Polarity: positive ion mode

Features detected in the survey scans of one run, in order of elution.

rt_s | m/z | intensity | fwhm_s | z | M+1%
6 | 102.093 | 1.5e1 | 5 | - | -
7 | 182.985 | 1.4e1 | 7 | - | -
7 | 114.972 | 1.2e1 | 3 | - | -
7 | 118.945 | 1.2e1 | 5 | - | -
8 | 102.097 | 2.2e1 | 11 | - | -
8 | 118.950 | 1.2e1 | 5 | - | -
8 | 149.961 | 9.1e0 | 6 | - | -
9 | 117.941 | 1.3e1 | 3 | - | -
9 | 143.965 | 2.2e1 | 8 | - | -
10 | 186.964 | 1.8e1 | 7 | - | -
12 | 114.977 | 1.1e1 | 2 | - | -
13 | 155.007 | 3.1e1 | 10 | - | -
15 | 158.968 | 4.8e1 | 21 | - | -
17 | 185.987 | 1.0e1 | 4 | - | -
18 | 142.969 | 1.5e1 | 5 | - | -
19 | 130.971 | 2.5e1 | 3 | - | -
19 | 117.940 | 1.7e1 | 11 | - | -
20 | 135.951 | 1.2e1 | 7 | - | -
20 | 102.096 | 1.9e1 | 4 | - | -
20 | 114.974 | 1.0e1 | 8 | - | -
21 | 128.955 | 2.1e1 | 6 | - | -
21 | 159.976 | 1.0e1 | 3 | - | -
25 | 155.010 | 3.0e1 | 8 | - | -
25 | 102.096 | 1.9e1 | 4 | - | -
27 | 145.933 | 1.3e1 | 3 | - | -
28 | 130.972 | 2.3e1 | 13 | - | -
29 | 186.960 | 1.4e1 | 7 | - | -
29 | 135.947 | 1.1e1 | 5 | - | -
30 | 102.094 | 1.3e1 | 3 | - | -
31 | 143.965 | 1.9e1 | 16 | - | -
32 | 145.971 | 8.8e0 | 5 | - | -
32 | 155.005 | 2.3e1 | 5 | - | -
34 | 117.936 | 1.3e1 | 4 | - | -
35 | 100.938 | 8.1e0 | 4 | - | -
37 | 185.989 | 1.8e1 | 7 | - | -
37 | 155.009 | 2.2e1 | 3 | - | -
37 | 145.938 | 1.8e1 | 5 | - | -
37 | 135.948 | 1.5e1 | 4 | - | -
37 | 117.939 | 1.3e1 | 9 | - | -
38 | 118.948 | 1.3e1 | 6 | - | -
39 | 130.974 | 2.3e1 | 5 | - | -
40 | 155.012 | 1.9e1 | 4 | - | -
40 | 161.004 | 8.1e0 | 4 | - | -
42 | 145.948 | 1.4e1 | 3 | - | -
42 | 497.917 | 5.3e1 | 3 | - | -
42 | 300.915 | 4.9e1 | 4 | - | -
42 | 298.955 | 4.2e1 | 4 | - | -
42 | 583.899 | 3.7e1 | 3 | - | -
42 | 105.009 | 2.5e1 | 4 | - | -
42 | 815.804 | 2.3e1 | 3 | - | -
43 | 498.911 | 5.4e1 | 4 | - | -
43 | 556.867 | 5.1e1 | 2 | - | -
43 | 611.897 | 5.1e1 | 3 | - | -
43 | 755.853 | 5.0e1 | 3 | - | -
43 | 481.865 | 5.0e1 | 3 | - | -
43 | 189.105 | 5.0e1 | 3 | - | -
43 | 127.030 | 4.9e1 | 5 | - | -
43 | 110.269 | 4.9e1 | 3 | - | -
43 | 450.919 | 4.8e1 | 3 | - | -
43 | 783.837 | 3.8e1 | 3 | - | -
43 | 451.914 | 3.7e1 | 4 | - | -
43 | 297.959 | 2.9e1 | 3 | - | -
43 | 900.810 | 2.7e1 | 3 | - | -
43 | 149.962 | 2.6e1 | 4 | - | -
43 | 867.852 | 2.6e1 | 3 | - | -
43 | 110.314 | 2.5e1 | 4 | - | -
43 | 986.804 | 2.0e1 | 4 | - | -
43 | 125.043 | 1.5e1 | 3 | - | -
43 | 190.108 | 1.4e1 | 4 | - | -
43 | 674.840 | 5.6e1 | 3 | - | -
43 | 100.029 | 5.6e1 | 5 | - | -
43 | 645.866 | 5.5e1 | 3 | - | -
43 | 483.859 | 4.8e1 | 3 | - | -
43 | 584.901 | 4.2e1 | 4 | - | -
43 | 559.851 | 3.4e1 | 3 | - | -
43 | 152.044 | 3.1e1 | 4 | - | -
43 | 758.846 | 3.0e1 | 3 | - | -
43 | 898.812 | 2.6e1 | 3 | - | -
43 | 330.866 | 2.5e1 | 3 | - | -
43 | 329.907 | 2.2e1 | 4 | - | -
43 | 588.839 | 2.2e1 | 4 | - | -
43 | 423.966 | 2.1e1 | 4 | - | -
43 | 696.894 | 1.7e1 | 2 | - | -
43 | 956.797 | 1.1e1 | 3 | - | -
44 | 171.074 | 4.7e1 | 4 | - | -
44 | 752.871 | 2.7e1 | 4 | - | -
44 | 681.836 | 2.0e1 | 3 | - | -
44 | 826.811 | 1.9e1 | 3 | - | -
44 | 839.858 | 1.6e1 | 3 | - | -
44 | 285.903 | 4.3e1 | 2 | - | -
44 | 172.068 | 2.8e1 | 5 | - | -
44 | 267.935 | 1.9e1 | 3 | - | -
45 | 636.832 | 1.6e1 | 3 | - | -
50 | 173.023 | 2.4e1 | 2 | - | -
51 | 133.065 | 4.4e1 | 3 | - | -
51 | 120.070 | 5.4e1 | 3 | - | -
51 | 310.831 | 4.2e1 | 4 | - | -
51 | 598.141 | 2.1e1 | 2 | - | -
52 | 494.856 | 2.2e1 | 4 | - | -
52 | 203.057 | 5.1e1 | 4 | - | -
53 | 166.919 | 3.5e1 | 2 | - | -
54 | 139.061 | 5.2e1 | 2 | - | -
55 | 133.066 | 4.5e1 | 8 | - | -
56 | 123.061 | 4.8e1 | 3 | - | -
56 | 1032.314 | 4.5e1 | 2 | - | -
56 | 475.188 | 4.6e1 | 4 | - | -
56 | 783.226 | 4.1e1 | 3 | - | -
56 | 189.047 | 2.4e1 | 4 | - | -
56 | 354.113 | 2.0e1 | 3 | - | -
57 | 744.104 | 5.4e1 | 4 | - | -
57 | 261.048 | 4.8e1 | 4 | - | -
57 | 860.147 | 3.4e1 | 4 | - | -
57 | 106.053 | 1.6e1 | 5 | - | -
57 | 175.125 | 3.0e1 | 5 | - | -
58 | 382.917 | 3.4e1 | 2 | - | -
58 | 607.102 | 4.7e1 | 2 | - | -
58 | 143.040 | 2.6e1 | 7 | - | -
58 | 865.077 | 2.6e1 | 2 | - | -
58 | 125.029 | 2.2e1 | 2 | - | -
59 | 861.120 | 2.3e1 | 4 | - | -
60 | 565.067 | 3.5e1 | 5 | - | -
60 | 210.948 | 2.6e1 | 4 | - | -
61 | 210.951 | 2.6e1 | 4 | - | -
61 | 591.028 | 2.2e1 | 5 | - | -
61 | 463.087 | 1.9e1 | 4 | - | -
61 | 519.012 | 2.8e1 | 4 | - | -
61 | 837.133 | 1.8e1 | 5 | - | -
62 | 776.116 | 2.1e1 | 5 | - | -
62 | 739.175 | 1.7e1 | 4 | - | -
62 | 105.111 | 1.3e1 | 4 | - | -
62 | 433.033 | 2.1e1 | 7 | - | -
62 | 112.901 | 1.3e1 | 5 | - | -
62 | 530.071 | 9.1e0 | 4 | - | -
63 | 476.168 | 3.8e1 | 5 | - | -
63 | 723.216 | 3.8e1 | 4 | - | -
63 | 499.125 | 3.5e1 | 8 | - | -
64 | 738.167 | 1.7e1 | 3 | - | -
64 | 247.053 | 4.6e1 | 3 | - | -
64 | 102.095 | 1.3e1 | 5 | - | -
64 | 113.035 | 1.1e1 | 7 | - | -
65 | 293.070 | 1.8e1 | 8 | - | -
66 | 265.026 | 3.8e1 | 4 | - | -
66 | 165.061 | 3.0e1 | 5 | - | -
66 | 127.045 | 2.4e1 | 6 | - | -
66 | 115.043 | 1.9e1 | 3 | - | -
66 | 210.951 | 1.9e1 | 5 | - | -
66 | 591.047 | 9.1e0 | 5 | - | -
66 | 333.977 | 9.1e0 | 8 | - | -
67 | 141.969 | 2.1e1 | 3 | - | -
67 | 105.113 | 1.4e1 | 7 | - | -
67 | 174.900 | 1.2e1 | 6 | - | -
67 | 145.056 | 1.1e1 | 5 | - | -
67 | 322.977 | 2.0e1 | 4 | - | -
67 | 189.048 | 2.0e1 | 7 | - | -
68 | 205.956 | 1.9e1 | 5 | - | -
68 | 395.005 | 1.6e1 | 3 | - | -
68 | 123.051 | 4.3e1 | 9 | - | -
68 | 369.013 | 1.0e1 | 5 | - | -
68 | 463.081 | 9.1e0 | 3 | - | -
69 | 495.024 | 1.2e1 | 4 | - | -
70 | 247.051 | 3.8e1 | 10 | - | -
70 | 157.018 | 3.3e1 | 17 | - | -
70 | 102.056 | 1.3e1 | 9 | - | -
71 | 231.000 | 3.8e1 | 6 | - | -
71 | 268.957 | 1.7e1 | 8 | - | -
72 | 134.048 | 2.0e1 | 7 | - | -
72 | 102.061 | 1.8e1 | 7 | - | -
72 | 397.045 | 1.8e1 | 4 | - | -
72 | 139.010 | 1.1e1 | 5 | - | -
72 | 384.086 | 9.7e0 | 4 | - | -
73 | 396.043 | 3.1e1 | 4 | - | -
73 | 451.990 | 1.0e1 | 6 | - | -
74 | 325.055 | 3.4e1 | 3 | - | -
74 | 115.044 | 1.6e1 | 5 | - | -
74 | 589.089 | 1.2e1 | 5 | - | -
74 | 201.088 | 8.1e0 | 4 | - | -
74 | 145.050 | 8.1e0 | 2 | - | -
75 | 189.043 | 2.7e1 | 7 | - | -
75 | 128.036 | 8.1e0 | 6 | - | -
76 | 141.964 | 3.1e1 | 6 | - | -
77 | 143.041 | 1.7e1 | 9 | - | -
77 | 276.005 | 2.1e1 | 4 | - | -
77 | 158.968 | 8.1e0 | 2 | - | -
78 | 111.012 | 1.4e1 | 14 | - | -
79 | 460.220 | 4.5e1 | 4 | - | -
79 | 338.113 | 1.6e1 | 5 | - | -
79 | 175.030 | 1.1e1 | 5 | - | -
79 | 130.052 | 4.1e1 | 3 | - | -
79 | 109.032 | 1.0e1 | 7 | - | -
80 | 219.110 | 5.0e1 | 3 | - | -
80 | 112.056 | 4.8e1 | 2 | - | -
80 | 136.067 | 4.2e1 | 4 | - | -
80 | 129.023 | 3.3e1 | 7 | - | -
80 | 157.022 | 3.2e1 | 4 | - | -
80 | 115.046 | 3.1e1 | 6 | - | -
80 | 459.214 | 1.3e1 | 2 | - | -
81 | 451.059 | 2.5e1 | 4 | - | -
81 | 102.097 | 1.7e1 | 6 | - | -
82 | 365.115 | 2.3e1 | 6 | - | -
82 | 116.070 | 1.1e1 | 5 | - | -
